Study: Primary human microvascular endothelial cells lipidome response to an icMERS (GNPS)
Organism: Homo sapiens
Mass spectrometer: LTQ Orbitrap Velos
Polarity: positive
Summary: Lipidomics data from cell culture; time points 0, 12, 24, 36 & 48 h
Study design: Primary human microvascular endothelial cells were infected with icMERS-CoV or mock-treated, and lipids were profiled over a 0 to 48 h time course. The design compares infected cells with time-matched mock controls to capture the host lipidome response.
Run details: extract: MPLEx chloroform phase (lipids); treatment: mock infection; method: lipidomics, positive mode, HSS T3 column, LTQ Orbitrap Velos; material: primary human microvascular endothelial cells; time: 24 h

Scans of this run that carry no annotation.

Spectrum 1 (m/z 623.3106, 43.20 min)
mz & intensity \\
511.2592 & 100 \\
455.1969 & 76 \\
567.3220 & 18 \\
399.1344 & 15 \\
322.0133 & 8 \\
95.0849 & 4 \\
227.2006 & 3 \\

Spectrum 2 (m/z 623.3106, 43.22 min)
mz & intensity \\
567.3508 & 100 \\
606.1608 & 30 \\
267.2479 & 12 \\
511.3143 & 11 \\
321.9873 & 8 \\

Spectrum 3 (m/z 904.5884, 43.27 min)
mz & intensity \\
607.4133 & 100 \\
887.7537 & 51 \\
886.7090 & 41 \\
645.6368 & 25 \\
868.6019 & 20 \\
719.5296 & 19 \\
817.5280 & 16 \\
287.1201 & 13 \\
818.5309 & 12 \\
860.5874 & 11 \\
869.8427 & 10 \\
488.8869 & 10 \\
763.5961 & 9 \\
457.4339 & 9 \\
677.8174 & 9 \\
545.3156 & 8 \\
666.5633 & 8 \\
843.5385 & 8 \\
283.1532 & 8 \\
895.8571 & 8 \\
831.7277 & 7 \\
501.4127 & 7 \\
623.7877 & 7 \\
819.7531 & 7 \\
622.3651 & 7 \\
644.5222 & 7 \\
802.7949 & 6 \\
812.7626 & 6 \\
676.8123 & 6 \\
314.2808 & 6 \\
738.3663 & 6 \\
762.6425 & 6 \\
627.5087 & 6 \\
870.9467 & 6 \\
774.5645 & 6 \\
799.6426 & 6 \\

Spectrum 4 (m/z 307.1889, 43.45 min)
mz & intensity \\
149.0206 & 100 \\
167.0455 & 51 \\
85.1158 & 28 \\
289.2061 & 27 \\
71.0873 & 12 \\
251.0451 & 9 \\
99.1366 & 9 \\
57.0009 & 5 \\

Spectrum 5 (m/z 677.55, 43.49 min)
mz & intensity \\
184.0729 & 100 \\
185.0764 & 30 \\
186.0772 & 13 \\

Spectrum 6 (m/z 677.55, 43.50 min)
mz & intensity \\
184.0270 & 100 \\
185.0437 & 30 \\
659.5899 & 18 \\
186.0885 & 14 \\
621.4945 & 6 \\
555.3522 & 6 \\

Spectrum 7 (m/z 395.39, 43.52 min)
mz & intensity \\
377.3924 & 100 \\
359.4174 & 40 \\
191.2124 & 23 \\
149.1128 & 18 \\
109.1246 & 13 \\
111.0921 & 12 \\
97.1154 & 10 \\
151.1633 & 9 \\
125.1607 & 9 \\
95.0981 & 8 \\
177.1476 & 8 \\
167.2170 & 8 \\
337.3874 & 8 \\
233.2519 & 7 \\
339.3778 & 6 \\
165.1837 & 6 \\
153.1870 & 6 \\
139.1174 & 5 \\
179.2228 & 4 \\
205.1914 & 4 \\
163.1288 & 4 \\
127.1441 & 4 \\
321.2351 & 4 \\
349.3546 & 4 \\
121.1512 & 3 \\
235.2502 & 3 \\

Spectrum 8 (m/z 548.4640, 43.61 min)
mz & intensity \\
493.3423 & 100 \\
530.4905 & 75 \\
531.4376 & 33 \\
437.2947 & 13 \\
513.3947 & 10 \\
394.4769 & 9 \\
210.2699 & 5 \\
512.5412 & 5 \\
490.4824 & 4 \\
488.5509 & 4 \\
436.3985 & 3 \\
348.3839 & 3 \\

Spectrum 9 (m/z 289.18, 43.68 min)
mz & intensity \\
271.2591 & 100 \\
106.1424 & 41 \\
107.1350 & 31 \\
205.2584 & 31 \\
227.2201 & 23 \\
219.1581 & 22 \\
233.2772 & 19 \\
191.2248 & 19 \\
149.1375 & 17 \\
253.2645 & 17 \\
135.1379 & 16 \\
88.1254 & 15 \\
165.1819 & 15 \\
231.2843 & 15 \\
123.1241 & 15 \\
175.2136 & 14 \\
228.2033 & 13 \\
247.1591 & 13 \\
261.3027 & 12 \\
201.1340 & 12 \\
137.0677 & 11 \\
229.1054 & 10 \\
69.0749 & 10 \\
121.1275 & 9 \\
171.1578 & 8 \\
139.1671 & 7 \\
129.1278 & 6 \\
173.1811 & 6 \\
230.2050 & 6 \\
215.0983 & 5 \\
273.2963 & 5 \\
226.2549 & 5 \\
151.1440 & 5 \\
145.0949 & 4 \\
203.1334 & 4 \\
180.1821 & 4 \\

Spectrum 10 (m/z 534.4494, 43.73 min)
mz & intensity \\
516.4214 & 100 \\
517.3656 & 30 \\
478.5710 & 11 \\
447.1931 & 11 \\
479.3938 & 10 \\
422.4154 & 8 \\
448.0471 & 8 \\
498.5194 & 8 \\
476.4396 & 8 \\
474.5728 & 6 \\
306.2865 & 5 \\
499.4804 & 4 \\
418.5086 & 4 \\
197.2216 & 4 \\
457.4739 & 4 \\
123.1591 & 3 \\
370.2097 & 3 \\

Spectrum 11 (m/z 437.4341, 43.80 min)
mz & intensity \\
419.3761 & 100 \\
392.3324 & 20 \\
401.4530 & 14 \\
151.1143 & 12 \\
123.1289 & 12 \\
377.3591 & 8 \\
420.3542 & 7 \\
165.1727 & 7 \\
381.1131 & 7 \\
191.2257 & 7 \\
309.3812 & 6 \\
335.3936 & 6 \\
193.2083 & 6 \\
295.2656 & 5 \\
391.3174 & 5 \\
207.2479 & 4 \\
139.1608 & 4 \\
351.4005 & 4 \\
379.4104 & 4 \\
349.3949 & 4 \\
179.2106 & 4 \\

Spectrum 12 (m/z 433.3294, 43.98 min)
mz & intensity \\
289.1008 & 100 \\
275.0605 & 93 \\
141.0985 & 72 \\
127.0890 & 67 \\
85.0923 & 41 \\
148.9958 & 36 \\
293.0810 & 23 \\
307.1735 & 22 \\
99.1071 & 18 \\
415.3506 & 17 \\
195.0289 & 13 \\

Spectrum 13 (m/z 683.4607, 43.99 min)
mz & intensity \\
184.0729 & 100 \\
370.4033 & 30 \\
314.3416 & 8 \\
284.3299 & 5 \\
285.3326 & 4 \\
500.4781 & 4 \\
621.8689 & 4 \\
186.0765 & 4 \\
329.8307 & 3 \\
525.0754 & 3 \\
606.4631 & 3 \\

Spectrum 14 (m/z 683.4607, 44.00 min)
mz & intensity \\
370.3957 & 100 \\
665.5167 & 70 \\
184.0940 & 68 \\
624.4626 & 60 \\
666.4318 & 56 \\
314.3783 & 46 \\
623.5060 & 33 \\
500.5007 & 29 \\
429.2117 & 23 \\
371.3375 & 19 \\
571.5505 & 18 \\
541.4263 & 16 \\
311.1361 & 15 \\
620.2416 & 14 \\
625.5330 & 13 \\
627.4260 & 13 \\
647.7652 & 13 \\
664.6666 & 12 \\
674.4122 & 12 \\
609.4512 & 11 \\
493.4662 & 11 \\
553.3219 & 10 \\
589.6285 & 10 \\
646.7429 & 10 \\
651.7194 & 10 \\
539.4147 & 9 \\
441.4617 & 9 \\
313.1859 & 8 \\
637.6218 & 8 \\
435.5288 & 8 \\
414.0141 & 7 \\
459.2117 & 7 \\
641.5475 & 7 \\
514.1912 & 7 \\
410.2859 & 7 \\
253.3043 & 7 \\

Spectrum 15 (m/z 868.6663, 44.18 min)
mz & intensity \\
255.2430 & 100 \\
227.1772 & 80 \\
850.6851 & 10 \\
851.6415 & 6 \\
283.2738 & 4 \\
683.7182 & 3 \\
387.3158 & 3 \\

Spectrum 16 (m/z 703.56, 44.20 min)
mz & intensity \\
184.0172 & 100 \\
185.0454 & 31 \\
685.5877 & 20 \\
186.0529 & 12 \\

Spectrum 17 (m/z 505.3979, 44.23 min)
mz & intensity \\
487.5209 & 100 \\
448.6655 & 19 \\
123.1365 & 17 \\
447.5179 & 15 \\
449.3779 & 14 \\
451.6753 & 11 \\
407.3189 & 10 \\
251.2716 & 10 \\
335.4177 & 8 \\
446.3787 & 8 \\
297.3488 & 7 \\
373.4328 & 7 \\
363.4259 & 6 \\
137.1744 & 6 \\
227.1996 & 6 \\
351.3158 & 6 \\
177.0275 & 5 \\
361.4385 & 5 \\
338.6759 & 4 \\
488.3567 & 4 \\
253.1696 & 4 \\
417.4369 & 4 \\
457.4554 & 3 \\

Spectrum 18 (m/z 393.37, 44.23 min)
mz & intensity \\
393.3715 & 100 \\
183.1377 & 66 \\
137.1323 & 62 \\
375.3613 & 57 \\
123.1166 & 55 \\
109.1009 & 52 \\
95.0851 & 38 \\
151.1478 & 32 \\
111.1165 & 29 \\
165.1635 & 26 \\
97.1008 & 24 \\
179.1791 & 23 \\
141.0907 & 19 \\
113.0594 & 18 \\
207.1741 & 18 \\
165.1270 & 18 \\
221.1898 & 17 \\
225.1843 & 17 \\
179.1427 & 16 \\
357.3510 & 15 \\
291.2681 & 15 \\
267.2314 & 15 \\
193.1584 & 14 \\
249.2210 & 14 \\
197.1534 & 13 \\
155.1064 & 13 \\
125.1322 & 13 \\
235.2053 & 11 \\
263.2367 & 11 \\
137.0958 & 11 \\
376.2587 & 11 \\
189.1635 & 10 \\
193.1950 & 10 \\
163.1477 & 10 \\
309.2782 & 9 \\
305.2834 & 9 \\

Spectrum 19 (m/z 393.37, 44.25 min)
mz & intensity \\
375.3521 & 100 \\
376.2648 & 18 \\
309.2954 & 18 \\
295.2862 & 16 \\
281.2870 & 13 \\
323.3485 & 13 \\
357.3646 & 13 \\
253.2412 & 11 \\
239.2337 & 11 \\
249.2396 & 11 \\
267.2173 & 11 \\
347.3559 & 10 \\
337.3874 & 8 \\
207.1805 & 7 \\
225.1791 & 7 \\
165.1404 & 7 \\
291.2363 & 6 \\
109.1180 & 6 \\
123.1024 & 6 \\
179.2060 & 6 \\
221.1759 & 6 \\
183.1130 & 5 \\
193.1828 & 5 \\
197.2185 & 5 \\
95.1006 & 5 \\
235.2620 & 5 \\
263.2744 & 5 \\
211.2186 & 4 \\
277.3470 & 4 \\

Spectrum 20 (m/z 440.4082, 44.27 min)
mz & intensity \\
340.3202 & 100 \\
440.4089 & 48 \\
283.2627 & 31 \\
300.2890 & 20 \\
123.1166 & 4 \\
102.0909 & 4 \\

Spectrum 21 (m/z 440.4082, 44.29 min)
mz & intensity \\
340.3725 & 100 \\
300.3095 & 20 \\
283.2828 & 14 \\
423.4356 & 9 \\
384.3637 & 8 \\
422.4201 & 7 \\

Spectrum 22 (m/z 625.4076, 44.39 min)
mz & intensity \\
607.3796 & 100 \\
533.3602 & 45 \\
517.3553 & 39 \\
515.3421 & 32 \\
569.3339 & 18 \\
339.2869 & 14 \\
251.0696 & 12 \\
341.1186 & 10 \\
411.2751 & 9 \\
503.3397 & 9 \\
201.0911 & 6 \\
568.3307 & 4 \\

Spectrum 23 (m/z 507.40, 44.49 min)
mz & intensity \\
489.4889 & 100 \\
471.4906 & 9 \\
451.3571 & 7 \\
490.4409 & 7 \\
448.5054 & 6 \\
449.4565 & 5 \\
447.3934 & 3 \\

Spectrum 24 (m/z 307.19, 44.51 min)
mz & intensity \\
149.0423 & 100 \\
167.0173 & 31 \\
289.1443 & 25 \\
141.1525 & 25 \\
99.1207 & 10 \\
251.0320 & 6 \\

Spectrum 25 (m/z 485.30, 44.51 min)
mz & intensity \\
429.2537 & 100 \\
149.0591 & 94 \\
340.3175 & 71 \\
467.3869 & 56 \\
109.1012 & 56 \\
229.1194 & 47 \\
123.1157 & 46 \\
217.1228 & 38 \\
148.0288 & 35 \\
154.1633 & 35 \\
387.0695 & 33 \\
100.1132 & 30 \\
274.9231 & 30 \\
96.0089 & 30 \\
156.1068 & 30 \\
214.0753 & 30 \\
98.9636 & 28 \\
290.9388 & 28 \\
115.0561 & 28 \\
199.1843 & 27 \\
367.8530 & 27 \\
428.2252 & 27 \\
227.0464 & 26 \\

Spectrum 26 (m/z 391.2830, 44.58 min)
mz & intensity \\
149.0016 & 100 \\
279.0937 & 88 \\
113.1036 & 29 \\
166.9822 & 20 \\
373.4043 & 19 \\
261.0486 & 14 \\
71.0718 & 13 \\
335.3430 & 4 \\
333.3584 & 3 \\

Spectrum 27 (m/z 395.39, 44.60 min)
mz & intensity \\
377.3958 & 100 \\
359.3736 & 50 \\
191.1610 & 24 \\
149.1371 & 16 \\
123.0906 & 14 \\
109.1260 & 14 \\
125.1002 & 12 \\
111.0872 & 11 \\
151.1006 & 10 \\
97.0943 & 10 \\
233.2311 & 9 \\
337.3996 & 9 \\
137.1807 & 9 \\
378.3794 & 7 \\
163.1892 & 6 \\
139.1536 & 6 \\
167.1274 & 6 \\
339.3463 & 5 \\
319.3603 & 5 \\
177.1733 & 5 \\
107.0378 & 4 \\
135.1110 & 4 \\
311.2276 & 4 \\
127.1444 & 4 \\
193.2176 & 4 \\
235.2272 & 4 \\
321.2521 & 3 \\
219.2318 & 3 \\
267.3065 & 3 \\
85.0658 & 3 \\
205.2279 & 3 \\

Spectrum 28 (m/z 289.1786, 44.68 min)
mz & intensity \\
106.0859 & 100 \\
273.1711 & 54 \\
148.9320 & 51 \\
105.1315 & 51 \\
95.0115 & 48 \\

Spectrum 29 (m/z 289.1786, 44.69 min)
mz & intensity \\
271.2526 & 100 \\
106.1251 & 43 \\
233.1097 & 30 \\
229.2823 & 25 \\
189.1279 & 23 \\
227.2424 & 22 \\
228.2056 & 22 \\
177.2022 & 19 \\
151.1570 & 18 \\
272.2368 & 16 \\
191.2397 & 15 \\
163.0601 & 15 \\
123.1516 & 14 \\
218.9998 & 14 \\
215.0789 & 13 \\
185.9383 & 12 \\
231.2590 & 11 \\
248.2934 & 10 \\
243.2105 & 9 \\
247.1017 & 7 \\
236.2005 & 6 \\
136.1499 & 6 \\
135.1367 & 6 \\
81.0383 & 5 \\
225.2842 & 5 \\
169.1563 & 4 \\
158.1761 & 4 \\
282.0867 & 4 \\
171.1311 & 4 \\
207.1968 & 4 \\
254.3197 & 3 \\

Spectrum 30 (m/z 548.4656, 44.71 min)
mz & intensity \\
493.2672 & 100 \\
530.4780 & 68 \\
531.4286 & 35 \\
513.4158 & 17 \\
437.3011 & 6 \\
490.4831 & 6 \\
512.5747 & 5 \\
488.5109 & 5 \\
502.6968 & 4 \\

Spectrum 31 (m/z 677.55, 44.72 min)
mz & intensity \\
184.0730 & 100 \\
185.0766 & 29 \\
186.0773 & 13 \\

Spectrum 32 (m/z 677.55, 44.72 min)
mz & intensity \\
184.0586 & 100 \\
185.0205 & 24 \\
659.5736 & 15 \\
186.0342 & 12 \\
621.4162 & 8 \\
555.4890 & 8 \\

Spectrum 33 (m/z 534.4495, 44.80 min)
mz & intensity \\
516.4995 & 100 \\
517.4773 & 43 \\
447.3733 & 22 \\
479.3929 & 14 \\
478.3171 & 13 \\
498.5696 & 12 \\
506.4736 & 9 \\
490.3429 & 8 \\
423.3803 & 7 \\
410.1847 & 6 \\
488.4467 & 6 \\
408.3564 & 5 \\
481.7607 & 5 \\
415.3300 & 4 \\
190.1823 & 4 \\
404.3765 & 4 \\
422.3045 & 3 \\

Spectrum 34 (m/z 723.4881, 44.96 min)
mz & intensity \\
540.4735 & 100 \\
664.4653 & 27 \\
184.0729 & 20 \\
146.9814 & 13 \\
500.4813 & 3 \\

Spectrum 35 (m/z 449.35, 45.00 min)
mz & intensity \\
291.1867 & 100 \\
290.1818 & 99 \\
141.1368 & 98 \\
142.1244 & 85 \\
289.1963 & 43 \\
431.4763 & 38 \\
85.1164 & 37 \\
99.1339 & 34 \\
309.1943 & 31 \\
308.2251 & 27 \\
143.1378 & 20 \\
86.1073 & 16 \\
391.4605 & 12 \\
307.1863 & 8 \\
123.1655 & 7 \\
149.0444 & 6 \\
151.1660 & 5 \\
413.4601 & 4 \\
149.9854 & 4 \\
137.1266 & 4 \\
165.1709 & 3 \\

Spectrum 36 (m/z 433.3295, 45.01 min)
mz & intensity \\
289.1170 & 100 \\
275.1133 & 99 \\
141.1330 & 70 \\
127.1122 & 60 \\
85.1093 & 40 \\
149.0305 & 31 \\
307.2156 & 21 \\
415.4242 & 20 \\
293.1680 & 18 \\
99.0853 & 18 \\
416.3261 & 4 \\
375.3706 & 3 \\
377.4232 & 3 \\

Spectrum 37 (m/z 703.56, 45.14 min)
mz & intensity \\
184.0273 & 100 \\
185.0505 & 29 \\
685.6699 & 17 \\
186.0528 & 12 \\

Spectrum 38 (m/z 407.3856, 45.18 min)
mz & intensity \\
389.4210 & 100 \\
323.3019 & 23 \\
295.2013 & 23 \\
281.2318 & 18 \\
267.1895 & 17 \\
225.1762 & 17 \\
361.4344 & 15 \\
253.3116 & 14 \\
371.4016 & 13 \\
337.4073 & 13 \\
239.2000 & 12 \\
309.3005 & 12 \\
211.1210 & 10 \\
123.1376 & 10 \\
197.1783 & 10 \\
151.1654 & 9 \\
165.1810 & 8 \\
137.1811 & 8 \\
388.7352 & 8 \\
333.3625 & 7 \\
390.3264 & 7 \\
207.2111 & 7 \\
193.1886 & 7 \\
169.1065 & 7 \\
179.1109 & 7 \\
277.2271 & 6 \\
109.0857 & 6 \\
155.1812 & 6 \\
221.2001 & 6 \\
183.1633 & 5 \\
305.2942 & 5 \\
113.0976 & 5 \\
249.2248 & 4 \\
95.1200 & 3 \\
235.2885 & 3 \\
349.3072 & 3 \\

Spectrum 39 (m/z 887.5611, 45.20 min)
mz & intensity \\
627.5544 & 100 \\
702.6454 & 10 \\
283.1134 & 10 \\
869.5549 & 10 \\
469.4048 & 7 \\
441.2922 & 6 \\
255.2838 & 5 \\
701.6568 & 4 \\
605.6667 & 4 \\

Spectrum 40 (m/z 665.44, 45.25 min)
mz & intensity \\
541.4768 & 100 \\
340.3565 & 73 \\
647.4202 & 57 \\
591.3563 & 35 \\
540.4720 & 32 \\
227.2002 & 22 \\
146.9813 & 19 \\
326.3405 & 19 \\
535.2963 & 16 \\
497.2361 & 15 \\
553.3024 & 13 \\
607.3937 & 10 \\
551.3273 & 10 \\
609.3951 & 9 \\
184.0731 & 9 \\
207.1377 & 9 \\
495.2679 & 7 \\
609.3094 & 7 \\
511.7765 & 5 \\
496.2715 & 4 \\
431.9006 & 4 \\
366.1930 & 4 \\
661.7469 & 4 \\
637.7183 & 4 \\
601.9280 & 4 \\
529.8545 & 4 \\
219.8972 & 4 \\
566.0213 & 4 \\
185.1545 & 4 \\
602.0226 & 3 \\
